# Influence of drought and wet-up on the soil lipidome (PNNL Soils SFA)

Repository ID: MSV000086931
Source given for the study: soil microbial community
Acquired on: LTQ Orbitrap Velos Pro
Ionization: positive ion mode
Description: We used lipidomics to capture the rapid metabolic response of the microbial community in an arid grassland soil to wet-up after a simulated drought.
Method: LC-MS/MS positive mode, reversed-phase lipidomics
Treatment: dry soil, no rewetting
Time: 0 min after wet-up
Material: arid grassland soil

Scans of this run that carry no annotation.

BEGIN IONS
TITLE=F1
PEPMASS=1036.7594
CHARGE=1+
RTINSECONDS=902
627.3988 100
609.4009 38
1018.7712 34
558.3594 6
905.6692 5
628.1242 4
591.3960 4
END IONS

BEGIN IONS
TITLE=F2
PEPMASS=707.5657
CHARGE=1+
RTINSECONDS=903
594.4767 100
689.6284 21
576.5801 20
245.1617 19
358.2873 16
463.4470 15
688.8290 5
227.1488 4
END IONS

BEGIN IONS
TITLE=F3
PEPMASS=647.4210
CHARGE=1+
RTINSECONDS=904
591.3589 100
647.4208 82
535.2961 57
479.2333 7
END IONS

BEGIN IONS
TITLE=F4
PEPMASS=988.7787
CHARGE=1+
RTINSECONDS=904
988.7767 100
143.0701 3
111.0438 1
115.0751 1
END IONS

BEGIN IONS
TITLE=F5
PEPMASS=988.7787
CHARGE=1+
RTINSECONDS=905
970.9035 100
END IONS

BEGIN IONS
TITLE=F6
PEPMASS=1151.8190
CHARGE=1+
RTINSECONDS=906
1133.8444 100
1082.3628 17
1107.6111 15
1115.8458 14
1119.8099 11
1105.8373 10
866.6134 9
723.6465 9
934.7707 8
1097.9633 8
1134.9868 8
264.2167 8
644.2543 7
571.6229 7
709.3761 7
757.5877 7
630.6168 6
545.4388 6
END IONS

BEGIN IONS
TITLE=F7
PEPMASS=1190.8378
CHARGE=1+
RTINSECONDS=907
1172.9834 100
680.5848 31
662.6331 28
758.8414 25
790.9254 23
648.6205 21
954.7897 19
1145.0522 19
1114.9764 17
580.5155 16
1173.8928 16
1158.7363 15
808.6435 14
708.5731 13
250.1172 13
722.6711 13
1136.9506 12
378.7484 12
END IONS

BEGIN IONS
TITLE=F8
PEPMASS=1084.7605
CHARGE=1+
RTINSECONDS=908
661.4336 100
643.4295 23
1066.7799 14
END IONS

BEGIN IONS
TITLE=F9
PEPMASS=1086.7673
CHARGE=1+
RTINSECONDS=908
662.4793 100
663.4326 84
1068.8284 60
661.5089 55
644.3499 28
645.4849 16
643.4536 11
677.4631 9
921.8252 5
1054.8734 5
1050.9932 4
676.2674 4
562.4229 4
1028.7678 4
END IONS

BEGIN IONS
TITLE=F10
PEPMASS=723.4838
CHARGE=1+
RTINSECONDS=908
705.6419 100
704.7117 43
647.4802 35
706.5549 26
687.6668 13
578.3662 8
507.4366 6
665.6620 6
691.6166 4
END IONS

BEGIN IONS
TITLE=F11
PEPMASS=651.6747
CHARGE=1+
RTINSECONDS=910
609.5546 100
591.5447 62
510.4868 37
326.3408 34
436.4143 27
439.4247 21
376.3934 18
595.3688 16
435.4296 10
539.3058 9
481.4344 9
538.3038 8
307.1525 6
95.0851 6
594.3640 4
END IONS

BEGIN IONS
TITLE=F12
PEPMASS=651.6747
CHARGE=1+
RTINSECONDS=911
326.3584 100
633.5752 46
609.6278 13
510.5618 10
595.4266 7
591.5849 5
615.5690 5
634.5580 5
583.5098 4
END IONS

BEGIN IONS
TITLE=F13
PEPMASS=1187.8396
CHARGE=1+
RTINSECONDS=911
1169.8713 100
1155.9540 11
909.4360 10
1119.9348 9
1144.0659 8
1170.6735 7
1151.5206 7
1042.8206 7
947.9130 6
743.4788 6
756.6973 5
1119.0292 5
1067.6711 5
916.2704 5
1129.8313 5
969.8740 5
774.5715 5
578.7302 4
END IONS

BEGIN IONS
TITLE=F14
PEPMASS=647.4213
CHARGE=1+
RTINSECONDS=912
591.3588 100
647.4207 87
535.2960 56
479.2334 7
END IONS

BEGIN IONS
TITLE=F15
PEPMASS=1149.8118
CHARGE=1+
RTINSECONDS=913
1131.9951 100
1105.8938 30
1073.8732 25
1132.9526 24
1113.9928 15
1118.0415 13
534.5281 13
1121.9441 13
864.9029 12
727.0787 12
1096.7914 12
1088.0664 12
835.7384 11
722.8022 11
743.7206 11
701.5235 10
631.5018 10
750.4606 10
END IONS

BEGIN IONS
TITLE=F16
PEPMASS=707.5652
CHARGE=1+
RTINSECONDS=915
594.5143 100
689.6479 26
576.5021 15
245.1391 12
688.8954 11
358.2729 10
463.3975 9
679.5790 5
END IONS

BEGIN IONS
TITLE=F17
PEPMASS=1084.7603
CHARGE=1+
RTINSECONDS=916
661.4545 100
643.4793 23
1066.8898 22
675.5408 14
657.5406 5
END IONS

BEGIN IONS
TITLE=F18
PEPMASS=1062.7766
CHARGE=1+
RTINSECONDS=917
627.3919 100
609.4177 36
1044.8265 31
931.7778 7
END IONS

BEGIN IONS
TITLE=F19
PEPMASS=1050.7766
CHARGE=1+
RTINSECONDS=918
132.1016 100
1050.7787 28
493.3965 10
609.3920 8
496.3090 7
894.0541 7
258.8932 7
615.4475 6
879.6078 6
396.3838 6
828.1281 6
123.1574 6
123.8640 5
551.0571 5
231.2092 5
99.0096 5
415.4700 5
347.3098 5
END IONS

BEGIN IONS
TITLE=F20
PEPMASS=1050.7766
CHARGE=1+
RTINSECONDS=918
627.4349 100
1032.8330 31
609.4366 14
919.8743 4
END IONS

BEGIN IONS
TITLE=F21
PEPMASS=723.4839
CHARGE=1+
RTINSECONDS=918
705.5818 100
704.6296 36
706.5443 15
687.6217 12
665.6003 7
647.3782 6
429.3260 4
END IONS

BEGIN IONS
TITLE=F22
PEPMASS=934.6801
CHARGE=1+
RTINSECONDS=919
537.4724 100
916.5942 15
917.6163 11
519.5416 9
727.6115 9
726.9929 5
END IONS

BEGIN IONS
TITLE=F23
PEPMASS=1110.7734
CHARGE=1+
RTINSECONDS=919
661.4241 100
1052.8594 41
1092.9390 24
628.4117 23
643.4675 21
629.5032 15
627.3962 13
1051.9470 9
END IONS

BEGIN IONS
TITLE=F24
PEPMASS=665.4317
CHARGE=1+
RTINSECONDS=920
647.4272 100
609.3688 35
591.4284 11
END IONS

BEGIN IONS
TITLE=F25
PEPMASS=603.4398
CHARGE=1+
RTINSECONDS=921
535.3877 100
585.5368 27
467.3620 10
479.3215 9
409.2776 7
411.2809 7
584.6527 6
353.3550 4
533.5337 4
END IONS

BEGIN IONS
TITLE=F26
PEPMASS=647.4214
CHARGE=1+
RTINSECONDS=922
591.4045 100
535.3246 52
479.2699 47
629.5636 22
423.2358 13
536.3051 9
480.2664 8
379.3491 5
END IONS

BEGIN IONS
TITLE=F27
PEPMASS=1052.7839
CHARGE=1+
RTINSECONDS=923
1034.7601 100
628.4531 81
629.4808 76
627.4301 46
610.5359 23
1035.6736 21
1016.8691 16
921.8636 10
609.3300 10
611.4733 9
725.6836 4
994.7849 4
630.2231 4
1020.9046 4
726.6392 4
END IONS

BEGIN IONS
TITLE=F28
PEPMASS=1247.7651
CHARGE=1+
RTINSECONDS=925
1099.7833 100
952.6274 69
846.5773 57
1229.7938 39
839.6342 22
556.3604 14
733.4302 10
692.4815 10
951.6959 8
1211.9034 6
1098.5499 6
1161.2159 5
714.4373 5
839.0199 5
861.5674 5
1086.8958 5
END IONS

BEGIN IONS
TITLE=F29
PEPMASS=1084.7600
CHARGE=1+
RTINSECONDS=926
1084.7545 100
578.4943 15
493.4029 10
643.3813 7
606.4811 7
396.3797 5
625.3814 4
564.8570 4
302.7795 4
570.1486 4
253.9893 3
132.9709 3
243.7447 3
426.1995 3
207.0295 3
END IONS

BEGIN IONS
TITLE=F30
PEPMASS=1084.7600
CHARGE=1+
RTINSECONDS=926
661.4259 100
643.4252 47
1066.9128 19
675.4454 8
592.3756 5
919.7516 4
END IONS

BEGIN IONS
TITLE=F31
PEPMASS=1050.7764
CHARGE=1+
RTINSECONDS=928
627.4135 100
1032.7849 40
1050.7715 22
609.4976 21
919.7255 9
1022.8464 5
1033.9491 5
901.7697 4
641.6714 4
END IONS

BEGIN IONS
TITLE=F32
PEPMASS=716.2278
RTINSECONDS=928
355.0691 100
680.6174 91
662.6070 59
237.0787 46
341.0170 43
698.6293 42
282.2784 40
429.0877 31
184.0729 29
353.3398 27
300.2891 25
281.0498 19
371.1003 15
264.2676 14
359.0285 14
644.5955 11
223.0633 8
265.2522 7
END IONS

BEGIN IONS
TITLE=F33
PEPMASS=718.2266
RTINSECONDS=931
357.0663 100
355.0692 91
237.0788 69
356.0694 56
343.0152 42
341.0167 41
431.0872 39
164.0924 35
681.6207 26
239.0755 25
184.0725 24
663.6124 24
429.0886 18
238.0786 17
342.0171 17
281.0513 17
359.0277 16
283.0479 15
END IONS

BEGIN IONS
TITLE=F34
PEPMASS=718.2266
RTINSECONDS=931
669.1836 100
683.1441 76
431.1318 71
699.6509 67
447.1446 42
700.6033 36
429.0991 36
430.1160 29
681.6836 24
668.5212 23
445.1550 20
446.1974 17
371.1096 16
357.0656 15
373.0994 15
355.0484 14
653.1365 11
356.0651 10
END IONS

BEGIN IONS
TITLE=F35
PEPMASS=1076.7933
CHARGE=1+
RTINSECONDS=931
296.1934 100
609.3966 93
422.4028 77
519.4143 76
195.8298 60
212.7715 58
889.5043 54
454.0076 54
END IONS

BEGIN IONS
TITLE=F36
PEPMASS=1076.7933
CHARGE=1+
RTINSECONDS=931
627.4117 100
1058.8033 35
609.4122 17
1059.8007 7
1040.8832 5
END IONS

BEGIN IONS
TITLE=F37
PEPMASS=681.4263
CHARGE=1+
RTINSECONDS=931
513.2391 100
569.3016 54
537.2755 34
381.3832 23
591.3590 21
535.2961 21
481.2128 19
645.6285 16
647.4211 15
593.3381 14
639.5663 13
457.1769 13
495.2679 10
625.3644 9
479.2339 7
439.2021 6
364.3571 5
END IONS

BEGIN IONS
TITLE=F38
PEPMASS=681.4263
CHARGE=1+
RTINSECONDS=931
625.4197 100
663.6541 22
569.3790 17
647.5203 11
662.6846 6
645.7437 5
END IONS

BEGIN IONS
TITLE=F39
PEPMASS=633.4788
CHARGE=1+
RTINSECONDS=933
615.5663 100
565.3942 36
349.2051 21
331.2282 16
509.3408 14
614.7224 12
597.5439 11
591.6080 9
616.5406 8
497.4631 8
577.4764 6
492.5077 6
605.5303 5
547.3767 5
441.2771 4
END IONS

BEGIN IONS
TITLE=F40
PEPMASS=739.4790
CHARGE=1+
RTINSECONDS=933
721.6292 100
681.6876 68
720.6854 63
703.5895 18
694.5497 16
693.5676 15
707.5210 12
722.6978 7
702.6943 6
680.6177 6
427.1399 5
663.6929 5
END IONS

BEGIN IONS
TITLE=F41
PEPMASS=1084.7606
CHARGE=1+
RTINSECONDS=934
661.4059 100
643.4062 42
1066.7491 22
592.3716 7
END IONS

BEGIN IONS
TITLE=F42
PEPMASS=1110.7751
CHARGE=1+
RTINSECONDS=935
661.4506 100
643.4179 45
1092.8523 28
675.4562 8
625.3903 7
592.3837 6
END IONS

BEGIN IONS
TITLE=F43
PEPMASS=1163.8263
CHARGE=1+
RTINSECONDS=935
1146.0392 100
1145.4070 40
1127.9786 38
1131.9744 19
1099.8331 14
1146.9271 13
1073.8169 10
1106.0353 9
1063.7906 9
740.5817 8
1154.5126 8
885.5402 8
1103.9094 8
735.4983 7
869.3380 7
426.4820 7
760.4614 7
642.6039 7
END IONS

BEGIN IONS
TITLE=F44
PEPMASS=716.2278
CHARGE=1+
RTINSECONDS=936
355.0693 100
237.0789 63
341.0174 54
184.0730 44
281.0507 29
359.0273 22
429.0883 17
266.9988 17
223.0632 12
285.0093 12
299.0614 10
371.1001 8
149.0445 7
147.0655 6
225.0426 5
207.0322 4
221.0842 4
END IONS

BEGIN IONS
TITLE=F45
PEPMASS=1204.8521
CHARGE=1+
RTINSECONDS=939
1186.8406 100
936.6989 28
726.6040 15
1128.8329 15
822.7328 15
950.8010 14
758.6035 13
1168.9698 13
790.7141 13
776.5983 13
886.7006 12
818.6429 12
918.9016 12
968.8252 12
1150.8380 11
1172.8589 11
862.7079 11
904.7734 10
END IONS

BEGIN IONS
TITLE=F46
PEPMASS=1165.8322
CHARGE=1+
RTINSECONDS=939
1147.9988 100
1130.9229 8
1095.9493 7
1129.8541 5
1111.4153 5
1089.9082 5
1149.1029 5
723.7400 5
1134.0513 4
1135.9167 4
896.6268 4
964.0193 4
897.8270 4
END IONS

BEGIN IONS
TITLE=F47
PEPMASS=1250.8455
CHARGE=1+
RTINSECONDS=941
1232.7776 100
1233.7910 73
837.5864 68
1164.8563 20
1163.8606 20
1215.0038 19
1219.0304 14
1206.8079 14
849.5728 11
1189.0837 9
1155.1512 9
838.4385 9
515.3602 7
972.6799 7
1181.6151 7
894.6856 6
1027.0267 6
533.3492 6
END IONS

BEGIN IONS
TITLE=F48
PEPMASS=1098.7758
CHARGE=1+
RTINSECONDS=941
661.3978 100
1080.8152 45
689.4404 40
643.4611 18
671.4876 14
675.4733 6
967.4805 5
985.8007 5
1062.8843 4
END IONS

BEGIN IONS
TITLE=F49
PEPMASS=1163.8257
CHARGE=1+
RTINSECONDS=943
1145.8568 100
1128.0276 14
1132.1342 14
766.5578 13
587.7001 12
1099.8336 12
1105.6162 11
694.5382 10
735.5030 10
681.8052 10
907.8331 9
1147.0870 9
1119.7423 9
1061.9451 9
1008.1420 9
1089.7878 8
895.8054 7
1143.1932 6
END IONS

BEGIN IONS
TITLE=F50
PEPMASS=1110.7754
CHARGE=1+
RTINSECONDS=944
661.3864 100
643.4210 45
1110.7809 38
1092.9238 27
592.4246 9
625.3770 5
1052.8492 5
675.3712 4
END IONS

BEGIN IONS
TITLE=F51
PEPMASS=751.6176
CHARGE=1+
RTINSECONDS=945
647.6364 100
733.5707 48
709.6688 46
665.6116 41
629.6599 20
605.6959 9
END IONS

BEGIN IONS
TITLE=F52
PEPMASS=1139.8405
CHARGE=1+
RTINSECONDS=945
1121.9546 100
661.3868 27
662.3823 25
644.4189 24
643.4788 21
854.7639 18
1103.9794 11
1095.8136 10
1075.7043 9
1123.0804 8
853.7949 7
1081.6908 6
1121.2915 6
725.7482 6
717.5382 5
1108.0518 5
861.3980 5
1079.9482 5
END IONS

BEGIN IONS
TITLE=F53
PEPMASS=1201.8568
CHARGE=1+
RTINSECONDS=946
1183.8740 100
1143.9382 22
1166.0190 12
1169.9020 10
1184.9460 10
1142.0049 9
998.0168 9
723.6611 8
1133.6471 8
824.7927 7
987.9857 5
998.7292 5
1086.0938 4
677.6357 4
678.5272 4
END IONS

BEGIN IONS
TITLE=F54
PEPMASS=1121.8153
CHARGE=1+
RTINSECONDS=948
1103.8978 100
1063.9485 66
1085.8568 31
976.8699 20
956.8688 19
END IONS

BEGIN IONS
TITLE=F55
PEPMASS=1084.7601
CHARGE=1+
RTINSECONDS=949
661.4000 100
643.4000 44
1066.8099 22
615.3923 5
633.4668 5
919.7004 5
625.5020 4
592.3521 4
END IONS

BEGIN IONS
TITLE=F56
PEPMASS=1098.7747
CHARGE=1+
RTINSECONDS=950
661.3875 100
1080.9257 71
675.5092 55
689.5104 42
766.8197 24
671.4690 21
643.4261 19
657.4456 15
634.5955 12
1066.9034 10
898.7649 9
635.5931 8
633.6711 7
1070.6884 6
752.6663 6
1082.0170 6
616.3851 6
703.4913 6
END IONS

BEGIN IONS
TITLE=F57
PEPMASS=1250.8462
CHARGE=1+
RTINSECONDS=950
1232.9197 100
837.5722 44
1233.8525 20
1164.9602 11
1215.0872 8
1102.8545 7
1164.0889 7
1192.9675 6
1182.3722 6
1219.3474 5
1205.1482 5
822.5085 5
753.9381 5
827.4910 4
996.6646 4
1194.0067 4
895.9146 4
END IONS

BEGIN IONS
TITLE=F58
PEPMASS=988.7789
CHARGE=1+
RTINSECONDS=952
970.9724 100
END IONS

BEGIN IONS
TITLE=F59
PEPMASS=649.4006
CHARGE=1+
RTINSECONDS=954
481.2126 100
537.2749 96
425.1500 38
369.0872 6
593.3353 6
END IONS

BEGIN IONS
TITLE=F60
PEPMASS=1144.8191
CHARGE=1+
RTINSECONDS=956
1086.8463 100
1086.0295 16
662.4581 15
663.5045 11
1144.8269 6
661.5004 6
1126.8295 5
END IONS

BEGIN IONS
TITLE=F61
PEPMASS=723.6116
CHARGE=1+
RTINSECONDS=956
705.6567 100
704.9758 16
665.6666 16
706.4601 10
687.6311 6
END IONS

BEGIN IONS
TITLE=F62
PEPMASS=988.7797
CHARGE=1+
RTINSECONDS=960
988.7769 100
143.0700 2
115.0748 1
111.0437 1
END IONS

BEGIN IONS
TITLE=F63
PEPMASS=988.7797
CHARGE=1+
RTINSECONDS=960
970.8924 100
END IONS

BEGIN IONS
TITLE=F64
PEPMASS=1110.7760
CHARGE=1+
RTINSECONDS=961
604.4970 100
519.4121 60
643.3829 58
296.1932 50
625.3752 49
422.3932 35
548.8391 29
131.1628 29
173.1288 28
666.4780 28
935.2599 28
448.7303 28
827.0734 28
467.0061 27
683.6249 23
413.2131 23
759.7635 23
173.9333 22
END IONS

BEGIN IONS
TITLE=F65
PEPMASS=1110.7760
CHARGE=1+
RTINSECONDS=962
661.4246 100
643.4368 42
1092.8333 19
592.4300 5
END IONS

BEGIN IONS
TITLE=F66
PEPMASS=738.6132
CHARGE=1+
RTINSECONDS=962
720.6196 100
719.6312 31
721.5599 12
702.7620 12
680.6705 9
679.6299 5
706.7283 5
701.7365 4
END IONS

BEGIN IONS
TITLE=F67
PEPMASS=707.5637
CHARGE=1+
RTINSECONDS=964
594.5004 100
608.4649 51
689.5961 30
633.5806 17
231.1272 16
576.4861 15
665.6349 14
477.4371 14
647.5484 13
344.2375 11
590.6119 8
679.5363 6
688.6105 5
495.3897 4
END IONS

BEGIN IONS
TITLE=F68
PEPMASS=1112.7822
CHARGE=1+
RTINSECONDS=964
662.4113 100
663.4095 82
1094.7814 59
661.4247 46
644.4494 44
645.4218 33
643.4452 23
947.7737 7
626.4496 6
593.4694 6
627.4090 4
END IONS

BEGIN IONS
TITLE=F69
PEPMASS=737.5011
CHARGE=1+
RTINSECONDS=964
719.6387 100
718.7031 42
596.5558 14
701.5797 12
720.5958 8
679.6728 7
623.5931 7
595.5127 7
669.4138 5
648.6974 4
END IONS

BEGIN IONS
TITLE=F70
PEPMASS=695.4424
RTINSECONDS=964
639.4736 100
647.5018 72
677.6580 19
583.3840 11
676.8541 9
621.4635 6
END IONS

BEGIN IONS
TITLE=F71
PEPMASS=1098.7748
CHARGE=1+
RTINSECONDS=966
661.4032 100
675.3996 61
643.3699 45
1080.7983 38
657.4004 24
766.6845 20
898.8262 11
1066.8059 5
592.3914 5
933.8149 4
606.4331 4
END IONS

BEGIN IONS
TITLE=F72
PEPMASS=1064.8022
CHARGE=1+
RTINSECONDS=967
1046.7275 100
641.4449 58
1047.6382 24
627.3595 20
623.4661 15
1006.7976 11
1032.7146 7
928.6952 7
1028.7584 6
826.7870 6
933.8827 6
666.6002 4
516.3672 4
920.5203 4
1018.9580 4
1002.6841 4
609.5618 4
654.6924 4
END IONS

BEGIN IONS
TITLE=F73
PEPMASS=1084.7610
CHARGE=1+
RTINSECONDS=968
661.3958 100
643.4083 49
1066.8076 34
647.3594 34
629.5082 11
919.7661 5
592.3951 5
END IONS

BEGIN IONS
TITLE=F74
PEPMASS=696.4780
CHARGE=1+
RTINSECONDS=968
680.5278 100
679.7607 80
678.6620 40
641.4582 40
640.4311 20
649.5266 15
648.6271 8
661.5981 6
639.4713 5
660.6278 4
634.5353 4
END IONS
